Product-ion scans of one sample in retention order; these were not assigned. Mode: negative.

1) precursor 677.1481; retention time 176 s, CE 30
# mass	rel. int.
518.159	100
519.164	39
520.160	80
521.174	42
556.151	19
563.156	17
565.158	36
577.177	16
639.179	27
677.142	96

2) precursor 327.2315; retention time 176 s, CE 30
# mass	rel. int.
66.000	15
327.235	100

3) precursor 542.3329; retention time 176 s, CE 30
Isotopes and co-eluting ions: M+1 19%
# mass	rel. int.
490.323	7
492.341	100

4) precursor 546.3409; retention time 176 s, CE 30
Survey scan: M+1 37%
# mass	rel. int.
72.993	3
218.103	44
229.194	4
236.115	13
283.242	56
327.233	100
494.363	12
546.341	33

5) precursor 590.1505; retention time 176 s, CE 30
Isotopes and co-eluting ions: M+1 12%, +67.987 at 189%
# mass	rel. int.
175.009	24
198.035	99
301.217	50
323.080	78
323.099	16
340.056	100
465.108	45
502.379	65
520.334	32
590.159	42

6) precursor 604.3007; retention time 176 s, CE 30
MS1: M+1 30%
# mass	rel. int.
218.100	3
242.080	3
283.242	27
327.232	100
328.237	3
329.246	21
501.286	5
546.344	71
552.313	57
554.323	27

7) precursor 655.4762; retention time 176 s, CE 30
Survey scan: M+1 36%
# mass	rel. int.
92.928	1
140.011	1
605.299	1
653.370	1
655.483	100

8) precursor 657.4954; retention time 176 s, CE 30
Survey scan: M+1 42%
# mass	rel. int.
140.011	1
657.497	100

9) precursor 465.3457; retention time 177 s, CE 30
# mass	rel. int.
78.959	19
140.012	45
196.037	100
197.041	24
267.271	12
268.272	49
404.264	37

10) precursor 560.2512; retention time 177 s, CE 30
# mass	rel. int.
197.956	2
199.954	3
283.258	8
465.318	14
508.337	12
522.259	63
524.259	100

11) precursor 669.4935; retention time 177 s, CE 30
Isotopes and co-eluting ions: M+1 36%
# mass	rel. int.
140.011	1
587.271	1
669.497	100

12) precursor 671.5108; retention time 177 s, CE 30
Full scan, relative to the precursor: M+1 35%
# mass	rel. int.
140.010	1
671.513	100

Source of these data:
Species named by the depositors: Galaxea fascicularis, Clavularia inflata
Acquired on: ABI Sciex 6600 TripleTOF
Preparation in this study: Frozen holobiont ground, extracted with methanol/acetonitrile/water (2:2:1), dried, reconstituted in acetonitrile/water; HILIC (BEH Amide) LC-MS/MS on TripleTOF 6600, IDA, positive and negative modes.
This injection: treatment: heat stress (33 °C); material: whole coral holobiont; time: 72 h; method: HILIC, negative mode; chromatography: HILIC; ACQUITY UPLC BEH Amide (100 x 2.1mm,1.7um)
Data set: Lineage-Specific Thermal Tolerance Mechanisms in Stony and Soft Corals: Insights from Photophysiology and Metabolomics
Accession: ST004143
